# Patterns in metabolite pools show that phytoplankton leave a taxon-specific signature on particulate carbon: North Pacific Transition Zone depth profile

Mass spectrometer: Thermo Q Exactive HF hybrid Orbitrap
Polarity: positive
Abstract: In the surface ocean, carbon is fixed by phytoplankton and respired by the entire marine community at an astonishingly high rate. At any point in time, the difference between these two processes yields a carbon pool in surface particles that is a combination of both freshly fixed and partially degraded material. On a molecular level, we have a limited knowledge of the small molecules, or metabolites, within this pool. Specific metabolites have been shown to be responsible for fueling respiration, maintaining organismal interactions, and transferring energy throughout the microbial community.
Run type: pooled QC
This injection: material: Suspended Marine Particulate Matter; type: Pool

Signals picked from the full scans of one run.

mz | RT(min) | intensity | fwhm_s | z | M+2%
492.324 | 4.78 | 2.5e4 | 10 | - | -
347.150 | 4.79 | 6.5e4 | 19 | - | -
137.059 | 4.79 | 5.5e4 | 15 | - | -
173.129 | 4.79 | 3.3e4 | 9 | - | -
149.107 | 4.79 | 3.1e4 | 7 | - | -
166.117 | 4.79 | 2.9e4 | 10 | - | -
240.171 | 4.79 | 2.9e4 | 22 | - | -
211.108 | 4.81 | 3.7e4 | 11 | - | -
353.353 | 4.81 | 3.3e4 | 41 | - | -
270.279 | 4.81 | 3.2e4 | 14 | - | -
297.290 | 4.81 | 2.7e4 | 13 | - | -
313.044 | 4.82 | 5.5e4 | 75 | - | -
394.189 | 4.82 | 4.7e4 | 17 | - | -
135.092 | 4.82 | 3.5e4 | 25 | - | -
180.045 | 4.82 | 3.1e4 | 7 | - | -
336.147 | 4.82 | 3.1e4 | 9 | - | -
593.199 | 4.82 | 3.0e4 | 6 | - | -
166.975 | 4.84 | 4.3e4 | 57 | - | -
486.845 | 4.84 | 3.8e4 | 9 | - | -
138.091 | 4.84 | 3.6e4 | 30 | - | -
183.102 | 4.84 | 3.2e4 | 12 | - | -
198.186 | 4.84 | 2.7e4 | 5 | - | -
133.076 | 4.85 | 3.0e4 | 18 | - | -
251.985 | 4.85 | 3.0e4 | 10 | - | -
396.169 | 4.85 | 2.7e4 | 7 | - | -
365.207 | 4.87 | 1.4e5 | 262 | - | -
227.527 | 4.87 | 3.2e4 | 13 | - | -
220.133 | 4.87 | 3.1e4 | 9 | - | -
198.080 | 4.88 | 3.2e4 | 7 | - | -
578.275 | 4.88 | 3.1e4 | 16 | - | -
225.123 | 4.88 | 3.1e4 | 38 | - | -
383.400 | 4.88 | 2.8e4 | 10 | - | -
111.075 | 4.88 | 2.8e4 | 7 | - | -
284.295 | 4.91 | 4.0e4 | 12 | - | -
256.300 | 4.91 | 4.0e4 | 39 | - | -
370.821 | 4.91 | 3.0e4 | 17 | - | -
220.119 | 4.91 | 2.6e4 | 14 | - | -
302.139 | 4.93 | 3.5e4 | 11 | - | -
106.066 | 4.93 | 3.2e4 | 10 | - | -
145.097 | 4.93 | 3.0e4 | 6 | - | -
188.128 | 4.93 | 2.9e4 | 5 | - | -
260.161 | 4.93 | 2.6e4 | 10 | - | -
148.039 | 4.94 | 3.1e4 | 11 | - | -
90.055 | 4.94 | 2.5e4 | 11 | - | -
193.144 | 4.96 | 4.2e4 | 51 | - | -
186.222 | 4.96 | 3.3e4 | 26 | - | -
280.121 | 4.96 | 3.3e4 | 51 | - | -
113.084 | 4.96 | 3.2e4 | 23 | - | -
170.081 | 4.96 | 3.1e4 | 16 | - | -
167.101 | 4.96 | 3.0e4 | 5 | - | -
397.233 | 4.97 | 3.3e4 | 4 | - | -
161.071 | 4.97 | 3.0e4 | 13 | - | -
211.300 | 4.99 | 3.8e4 | 35 | - | -
212.895 | 4.99 | 3.7e4 | 7 | - | -
166.050 | 4.99 | 2.9e4 | 9 | - | -
156.138 | 4.99 | 2.8e4 | 15 | - | -
147.055 | 4.99 | 2.5e4 | 8 | - | -
238.119 | 5.02 | 3.3e4 | 9 | - | -
201.113 | 5.02 | 3.2e4 | 20 | - | -
189.961 | 5.04 | 2.9e4 | 20 | - | -
113.035 | 5.04 | 2.6e4 | 14 | - | -
226.180 | 5.05 | 3.4e4 | 37 | - | -
214.127 | 5.05 | 3.4e4 | 13 | - | -
323.175 | 5.05 | 3.3e4 | 15 | - | -
147.092 | 5.05 | 3.0e4 | 29 | - | -
211.108 | 5.05 | 2.9e4 | 16 | - | -
336.148 | 5.05 | 2.9e4 | 9 | - | -
187.097 | 5.05 | 2.7e4 | 5 | - | -
384.978 | 5.05 | 2.7e4 | 10 | - | -
155.118 | 5.07 | 4.7e4 | 54 | - | -
108.056 | 5.07 | 3.5e4 | 15 | - | -
506.040 | 5.07 | 3.1e4 | 14 | - | -
114.067 | 5.08 | 1.7e5 | 18 | - | -
257.152 | 5.08 | 1.7e5 | 117 | - | -
153.091 | 5.08 | 2.9e4 | 6 | - | -
330.264 | 5.08 | 2.7e4 | 9 | - | -
215.103 | 5.08 | 2.7e4 | 5 | - | -
98.080 | 5.10 | 3.6e4 | 11 | - | -
173.092 | 5.10 | 3.5e4 | 7 | - | -
140.071 | 5.11 | 3.3e4 | 13 | - | -
218.104 | 5.11 | 3.2e4 | 11 | - | -
158.097 | 5.11 | 2.8e4 | 11 | - | -
188.118 | 5.13 | 2.8e4 | 5 | - | -
239.128 | 5.13 | 2.8e4 | 11 | - | -
197.129 | 5.13 | 2.8e4 | 8 | - | -
251.985 | 5.13 | 2.5e4 | 6 | - | -
249.185 | 5.14 | 4.0e4 | 39 | - | -
284.295 | 5.14 | 3.6e4 | 17 | - | -
328.202 | 5.14 | 3.5e4 | 59 | - | -
181.014 | 5.14 | 2.6e4 | 8 | - | -
288.144 | 5.16 | 4.6e4 | 65 | - | -
93.045 | 5.16 | 3.8e4 | 45 | - | -
192.138 | 5.16 | 2.9e4 | 5 | - | -
383.400 | 5.16 | 2.8e4 | 15 | - | -
106.066 | 5.16 | 2.5e4 | 6 | - | -
206.129 | 5.17 | 3.3e4 | 25 | - | -
165.139 | 5.17 | 3.1e4 | 14 | - | -
166.117 | 5.17 | 3.0e4 | 18 | - | -
209.129 | 5.17 | 2.9e4 | 38 | - | -
196.885 | 5.25 | 3.1e4 | 13 | - | -
421.233 | 5.26 | 3.9e4 | 38 | - | -
209.103 | 5.26 | 2.9e4 | 6 | - | -
339.345 | 5.28 | 1.1e5 | 232 | - | -
354.940 | 5.28 | 9.8e4 | 148 | - | -
277.199 | 5.28 | 6.3e4 | 15 | - | -
168.088 | 5.28 | 3.1e4 | 23 | - | -
166.050 | 5.28 | 2.6e4 | 8 | - | -
312.910 | 5.29 | 6.2e4 | 171 | - | -
174.103 | 5.29 | 4.2e4 | 236 | - | -
301.176 | 5.29 | 3.5e4 | 43 | - | -
147.055 | 5.29 | 3.3e4 | 22 | - | -
185.165 | 5.31 | 9.8e4 | 26 | - | -
272.970 | 5.31 | 8.0e4 | 271 | - | -
373.962 | 5.31 | 4.6e4 | 120 | - | -
325.849 | 5.31 | 4.0e4 | 52 | - | -
115.095 | 5.31 | 3.6e4 | 82 | - | -
187.098 | 5.31 | 3.5e4 | 25 | - | -
400.992 | 5.31 | 3.0e4 | 24 | - | -
257.165 | 5.32 | 1.1e5 | 241 | - | -
180.159 | 5.32 | 4.5e4 | 16 | - | -
100.051 | 5.32 | 3.6e4 | 26 | - | -
200.128 | 5.32 | 3.4e4 | 23 | - | -
108.056 | 5.32 | 3.4e4 | 5 | - | -
177.055 | 5.32 | 3.1e4 | 16 | - | -
166.072 | 5.32 | 2.9e4 | 18 | - | -
170.048 | 5.34 | 5.0e4 | 34 | - | -
297.049 | 5.34 | 4.0e4 | 26 | - | -
373.093 | 5.35 | 1.5e5 | 192 | - | -
299.161 | 5.35 | 4.1e4 | 41 | - | -
354.051 | 5.35 | 3.4e4 | 22 | - | -
283.165 | 5.35 | 3.2e4 | 7 | - | -
399.394 | 5.35 | 3.1e4 | 14 | - | -
221.095 | 5.37 | 5.6e4 | 14 | - | -
199.111 | 5.37 | 4.1e4 | 11 | - | -
212.895 | 5.37 | 3.7e4 | 16 | - | -
144.077 | 5.37 | 3.2e4 | 8 | - | -
152.071 | 5.37 | 3.1e4 | 25 | - | -
251.985 | 5.37 | 3.1e4 | 31 | - | -
149.107 | 5.37 | 2.7e4 | 26 | - | -
101.060 | 5.37 | 2.5e4 | 16 | - | -
274.274 | 5.38 | 4.0e4 | 179 | - | -
226.108 | 5.38 | 3.8e4 | 45 | - | -
530.143 | 5.40 | 1.3e5 | 14 | - | -
401.248 | 5.40 | 1.1e5 | 263 | - | -
227.526 | 5.40 | 4.3e4 | 11 | - | -
140.071 | 5.40 | 3.0e4 | 9 | - | -
215.106 | 5.41 | 1.2e5 | 15 | - | -
278.212 | 5.41 | 7.4e4 | 247 | - | -
285.030 | 5.41 | 6.6e4 | 187 | - | -
397.233 | 5.41 | 4.7e4 | 23 | - | -
578.274 | 5.41 | 2.7e4 | 15 | - | -
319.055 | 5.43 | 8.8e4 | 15 | - | -
593.198 | 5.43 | 7.7e4 | 19 | 2 | -
126.086 | 5.43 | 4.5e4 | 157 | - | -
106.053 | 5.43 | 4.2e4 | 118 | - | -
244.264 | 5.43 | 3.7e4 | 43 | - | -
260.161 | 5.43 | 3.6e4 | 23 | - | -
415.776 | 5.43 | 3.3e4 | 11 | - | -
240.171 | 5.43 | 3.3e4 | 17 | - | -
547.815 | 5.43 | 3.3e4 | 20 | - | -
138.140 | 5.43 | 3.1e4 | 5 | - | -
113.084 | 5.43 | 3.0e4 | 7 | - | -
111.075 | 5.43 | 3.0e4 | 9 | - | -
213.094 | 5.44 | 1.5e5 | 25 | - | -
487.654 | 5.44 | 8.1e4 | 14 | 2 | -
488.844 | 5.44 | 4.7e4 | 37 | - | -
569.214 | 5.44 | 4.2e4 | 6 | - | -
177.102 | 5.44 | 4.0e4 | 6 | - | -
132.077 | 5.44 | 3.4e4 | 14 | - | -
284.295 | 5.46 | 3.6e4 | 12 | - | -
222.124 | 5.46 | 2.9e4 | 5 | - | -
370.821 | 5.46 | 2.9e4 | 9 | - | -
275.175 | 5.46 | 2.6e4 | 11 | - | -
136.076 | 5.47 | 4.0e4 | 31 | - | -
98.097 | 5.47 | 3.6e4 | 33 | - | -
158.097 | 5.47 | 3.4e4 | 22 | - | -
154.061 | 5.47 | 3.3e4 | 25 | - | -
741.230 | 5.49 | 7.0e4 | 14 | - | -
142.123 | 5.49 | 4.6e4 | 67 | - | -
190.050 | 5.49 | 3.7e4 | 18 | - | -
209.129 | 5.49 | 2.9e4 | 11 | - | -
397.912 | 5.50 | 1.2e5 | 125 | - | -
445.274 | 5.50 | 7.4e4 | 65 | - | -
242.223 | 5.50 | 5.4e4 | 125 | - | -
138.091 | 5.50 | 4.0e4 | 28 | - | -
326.926 | 5.50 | 3.9e4 | 13 | - | -
189.002 | 5.50 | 3.9e4 | 16 | - | -
283.165 | 5.50 | 3.8e4 | 8 | - | -
256.264 | 5.50 | 3.7e4 | 99 | - | -
209.103 | 5.50 | 3.4e4 | 18 | - | -
169.108 | 5.50 | 3.3e4 | 39 | - | -
353.207 | 5.52 | 8.4e4 | 281 | - | -
167.118 | 5.52 | 5.0e4 | 256 | - | -
91.095 | 5.52 | 4.6e4 | 118 | - | -
167.101 | 5.52 | 3.9e4 | 9 | - | -
342.218 | 5.52 | 3.7e4 | 41 | - | -
194.104 | 5.52 | 3.4e4 | 31 | - | -
249.185 | 5.52 | 2.9e4 | 5 | - | -
297.290 | 5.52 | 2.7e4 | 5 | - | -
140.062 | 5.53 | 1.6e5 | 21 | - | -
272.150 | 5.53 | 4.2e4 | 14 | - | -
278.248 | 5.53 | 4.0e4 | 10 | - | -
138.174 | 5.53 | 3.8e4 | 18 | - | -
717.127 | 5.53 | 3.4e4 | 14 | - | -
112.059 | 5.53 | 3.3e4 | 18 | - | -
210.124 | 5.53 | 3.3e4 | 13 | - | -
62.982 | 5.53 | 3.0e4 | 11 | - | -
204.124 | 5.55 | 4.7e4 | 20 | - | -
227.526 | 5.55 | 4.2e4 | 25 | - | -
60.082 | 5.55 | 3.7e4 | 52 | - | -
266.223 | 5.56 | 9.1e4 | 455 | - | -
100.059 | 5.56 | 4.4e4 | 40 | - | -
301.176 | 5.56 | 4.2e4 | 18 | - | -
244.119 | 5.56 | 4.1e4 | 25 | - | -
394.189 | 5.56 | 4.1e4 | 44 | - | -
336.148 | 5.56 | 4.0e4 | 16 | - | -
130.061 | 5.56 | 3.0e4 | 12 | - | -
166.117 | 5.58 | 4.2e4 | 16 | - | -
173.128 | 5.58 | 3.4e4 | 12 | - | -
96.045 | 5.59 | 1.7e5 | 28 | - | -
200.049 | 5.59 | 1.4e5 | 49 | - | -
119.061 | 5.59 | 1.4e5 | 23 | - | -
407.092 | 5.59 | 6.3e4 | 12 | - | -
131.163 | 5.59 | 5.1e4 | 164 | - | -
175.025 | 5.59 | 4.9e4 | 15 | - | -
161.096 | 5.59 | 4.5e4 | 73 | - | -
154.061 | 5.59 | 4.3e4 | 7 | - | -
173.092 | 5.59 | 4.2e4 | 10 | - | -
240.123 | 5.59 | 4.1e4 | 53 | - | -
147.092 | 5.59 | 3.4e4 | 20 | - | -
146.118 | 5.59 | 3.2e4 | 16 | - | -
176.093 | 5.59 | 3.1e4 | 8 | - | -
121.076 | 5.59 | 3.1e4 | 14 | - | -
241.155 | 5.61 | 1.7e5 | 479 | - | -
196.108 | 5.61 | 8.1e4 | 41 | - | -
385.110 | 5.61 | 7.6e4 | 15 | - | -
235.075 | 5.61 | 7.0e4 | 15 | - | -
91.030 | 5.61 | 6.2e4 | 344 | - | -
313.996 | 5.61 | 5.8e4 | 193 | - | -
164.118 | 5.61 | 5.6e4 | 261 | - | -
122.060 | 5.61 | 4.4e4 | 22 | - | -
416.987 | 5.61 | 4.0e4 | 41 | - | -
78.034 | 5.61 | 4.0e4 | 17 | - | -
200.128 | 5.61 | 3.0e4 | 14 | - | -
578.274 | 5.61 | 2.9e4 | 7 | - | -
492.324 | 5.61 | 2.6e4 | 9 | - | -
93.058 | 5.63 | 7.4e4 | 23 | - | -
137.637 | 5.63 | 5.9e4 | 8 | - | -
138.475 | 5.63 | 5.7e4 | 22 | - | -
356.938 | 5.63 | 4.9e4 | 92 | - | -
313.143 | 5.63 | 4.8e4 | 237 | - | -
331.202 | 5.63 | 4.3e4 | 67 | - | -
100.051 | 5.63 | 2.9e4 | 8 | - | -
196.004 | 5.64 | 5.1e4 | 14 | - | -
147.055 | 5.64 | 3.2e4 | 7 | - | -
158.118 | 5.66 | 9.0e4 | 27 | - | -
446.865 | 5.66 | 4.7e4 | 58 | - | -
275.143 | 5.66 | 4.5e4 | 167 | - | -
149.931 | 5.66 | 4.5e4 | 92 | - | -
313.044 | 5.66 | 3.9e4 | 19 | - | -
218.129 | 5.66 | 3.9e4 | 223 | - | -
82.066 | 5.66 | 3.8e4 | 19 | - | -
166.975 | 5.66 | 3.6e4 | 11 | - | -
93.045 | 5.66 | 3.5e4 | 7 | - | -
85.085 | 5.67 | 7.4e4 | 241 | - | -
339.921 | 5.67 | 6.0e4 | 104 | - | -
618.179 | 5.67 | 4.8e4 | 9 | - | -
634.271 | 5.67 | 3.8e4 | 6 | - | -
95.086 | 5.67 | 3.5e4 | 49 | - | -
297.049 | 5.67 | 3.4e4 | 17 | - | -
176.018 | 5.67 | 3.2e4 | 16 | - | -
180.096 | 5.69 | 4.6e4 | 28 | - | -
133.076 | 5.69 | 3.5e4 | 40 | - | -
186.222 | 5.69 | 2.9e4 | 9 | - | -
152.071 | 5.70 | 3.6e4 | 17 | - | -
97.065 | 5.70 | 3.6e4 | 11 | - | -
183.113 | 5.72 | 4.1e4 | 82 | - | -
184.108 | 5.72 | 3.1e4 | 5 | - | -
400.992 | 5.73 | 5.2e4 | 23 | - | -
195.124 | 5.75 | 6.6e4 | 161 | - | -
486.844 | 5.75 | 4.2e4 | 17 | - | -
206.129 | 5.75 | 3.6e4 | 49 | - | -
272.150 | 5.75 | 3.0e4 | 14 | - | -
98.097 | 5.75 | 3.0e4 | 16 | - | -
177.055 | 5.75 | 2.9e4 | 5 | - | -
182.109 | 5.76 | 5.1e4 | 22 | - | -
484.058 | 5.76 | 3.8e4 | 13 | - | -
288.144 | 5.76 | 3.8e4 | 11 | - | -
328.202 | 5.76 | 3.5e4 | 7 | - | -
278.248 | 5.76 | 2.5e4 | 8 | - | -
134.090 | 5.78 | 7.9e4 | 25 | - | -
368.822 | 5.78 | 5.2e4 | 60 | - | -
176.118 | 5.78 | 4.3e4 | 77 | - | -
188.128 | 5.78 | 3.4e4 | 14 | - | -
240.171 | 5.78 | 3.2e4 | 11 | - | -
159.092 | 5.78 | 2.7e4 | 8 | - | -
135.097 | 5.80 | 6.9e4 | 25 | - | -
133.084 | 5.80 | 4.8e4 | 26 | - | -
421.233 | 5.80 | 3.3e4 | 25 | - | -
144.077 | 5.80 | 3.1e4 | 19 | - | -
215.103 | 5.80 | 2.5e4 | 7 | - | -
315.043 | 5.81 | 4.2e4 | 66 | - | -
135.092 | 5.81 | 3.4e4 | 14 | - | -
189.002 | 5.81 | 3.3e4 | 7 | - | -
165.139 | 5.81 | 3.2e4 | 7 | - | -
280.170 | 5.83 | 4.4e4 | 15 | - | -
340.619 | 5.83 | 3.6e4 | 9 | - | -
280.121 | 5.83 | 3.5e4 | 14 | - | -
593.199 | 5.83 | 3.5e4 | 8 | - | -
420.332 | 5.83 | 3.4e4 | 12 | - | -
93.045 | 5.83 | 3.4e4 | 29 | - | -
429.279 | 5.84 | 4.9e4 | 53 | - | -
124.112 | 5.84 | 4.0e4 | 114 | - | -
253.093 | 5.84 | 3.6e4 | 7 | - | -
547.815 | 5.84 | 3.4e4 | 12 | - | -
299.161 | 5.84 | 3.3e4 | 12 | - | -
161.082 | 5.84 | 3.3e4 | 11 | - | -
196.885 | 5.84 | 3.2e4 | 6 | - | -
98.080 | 5.84 | 3.0e4 | 33 | - | -
154.061 | 5.84 | 2.9e4 | 11 | - | -
113.084 | 5.86 | 4.2e4 | 78 | - | -
211.300 | 5.86 | 3.3e4 | 16 | - | -
147.055 | 5.86 | 3.2e4 | 12 | - | -
82.066 | 5.89 | 3.5e4 | 20 | - | -
242.284 | 5.89 | 3.4e4 | 12 | - | -
171.084 | 5.89 | 3.2e4 | 15 | - | -
115.087 | 5.90 | 4.3e4 | 87 | - | -
397.233 | 5.90 | 2.8e4 | 16 | - | -
717.128 | 5.92 | 3.3e4 | 4 | - | -
220.133 | 5.92 | 2.9e4 | 10 | - | -
275.937 | 5.92 | 2.8e4 | 9 | - | -
384.979 | 5.92 | 2.5e4 | 7 | - | -
262.144 | 5.93 | 4.0e4 | 8 | - | -
578.274 | 5.93 | 3.3e4 | 16 | - | -
486.845 | 5.93 | 2.9e4 | 6 | - | -
218.139 | 5.95 | 9.7e4 | 45 | - | -
114.128 | 5.95 | 8.9e4 | 61 | - | -
343.150 | 5.95 | 7.6e4 | 32 | - | -
302.139 | 5.95 | 3.8e4 | 55 | - | -
226.180 | 5.95 | 3.8e4 | 36 | - | -
111.075 | 5.96 | 4.1e4 | 27 | - | -
301.176 | 5.96 | 3.7e4 | 12 | - | -
209.129 | 5.96 | 3.2e4 | 10 | - | -
377.174 | 5.96 | 3.2e4 | 11 | - | -
506.039 | 5.96 | 3.1e4 | 18 | - | -
308.197 | 5.96 | 2.5e4 | 8 | - | -
144.081 | 5.98 | 4.2e4 | 26 | - | -
156.991 | 5.98 | 2.8e4 | 10 | - | -
103.055 | 5.99 | 6.3e4 | 26 | - | -
128.131 | 5.99 | 5.0e4 | 28 | - | -
225.123 | 5.99 | 3.5e4 | 50 | - | -
189.002 | 5.99 | 2.9e4 | 5 | - | -
98.097 | 6.01 | 3.1e4 | 5 | - | -
97.065 | 6.06 | 2.9e4 | 11 | - | -
169.134 | 6.06 | 2.6e4 | 16 | - | -
174.137 | 6.07 | 1.2e5 | 26 | - | -
280.121 | 6.07 | 3.5e4 | 6 | - | -
227.527 | 6.07 | 3.1e4 | 11 | - | -
194.104 | 6.07 | 2.9e4 | 10 | - | -
151.012 | 6.07 | 2.9e4 | 14 | - | -
283.165 | 6.12 | 3.7e4 | 37 | - | -
106.066 | 6.12 | 3.0e4 | 33 | - | -
154.061 | 6.12 | 2.7e4 | 6 | - | -
133.076 | 6.13 | 3.3e4 | 19 | - | -
106.053 | 6.13 | 2.7e4 | 15 | - | -
147.055 | 6.13 | 2.6e4 | 14 | - | -
272.150 | 6.15 | 3.6e4 | 6 | - | -
166.050 | 6.15 | 3.2e4 | 6 | - | -
144.077 | 6.15 | 3.0e4 | 10 | - | -
92.071 | 6.15 | 2.8e4 | 12 | - | -
112.062 | 6.15 | 2.8e4 | 6 | - | -
189.961 | 6.15 | 2.7e4 | 7 | - | -
210.087 | 6.16 | 1.2e5 | 326 | - | -
147.931 | 6.16 | 5.1e4 | 85 | - | -
180.159 | 6.16 | 4.1e4 | 30 | - | -
135.092 | 6.16 | 3.5e4 | 16 | - | -
98.097 | 6.16 | 3.3e4 | 12 | - | -
188.118 | 6.16 | 3.2e4 | 11 | - | -
340.620 | 6.16 | 3.1e4 | 9 | - | -
132.138 | 6.16 | 3.0e4 | 7 | - | -
113.035 | 6.16 | 2.9e4 | 6 | - | -
243.135 | 6.16 | 2.7e4 | 19 | - | -
140.071 | 6.16 | 2.7e4 | 6 | - | -
115.051 | 6.19 | 4.7e4 | 41 | - | -
156.113 | 6.19 | 3.5e4 | 39 | - | -
192.123 | 6.21 | 6.0e4 | 40 | - | -
686.691 | 6.21 | 4.6e4 | 31 | - | -
100.051 | 6.21 | 3.5e4 | 16 | - | -
313.176 | 6.22 | 1.5e5 | 479 | - | -
297.160 | 6.22 | 4.9e4 | 75 | - | -
373.962 | 6.22 | 4.3e4 | 27 | - | -
242.284 | 6.22 | 3.7e4 | 23 | - | -
342.218 | 6.22 | 3.5e4 | 19 | - | -
171.084 | 6.22 | 3.4e4 | 20 | - | -
149.107 | 6.24 | 3.0e4 | 23 | - | -
188.128 | 6.24 | 3.0e4 | 7 | - | -
488.844 | 6.25 | 4.6e4 | 31 | - | -
166.117 | 6.25 | 3.7e4 | 22 | - | -
165.139 | 6.25 | 3.4e4 | 18 | - | -
186.222 | 6.25 | 3.1e4 | 31 | - | -
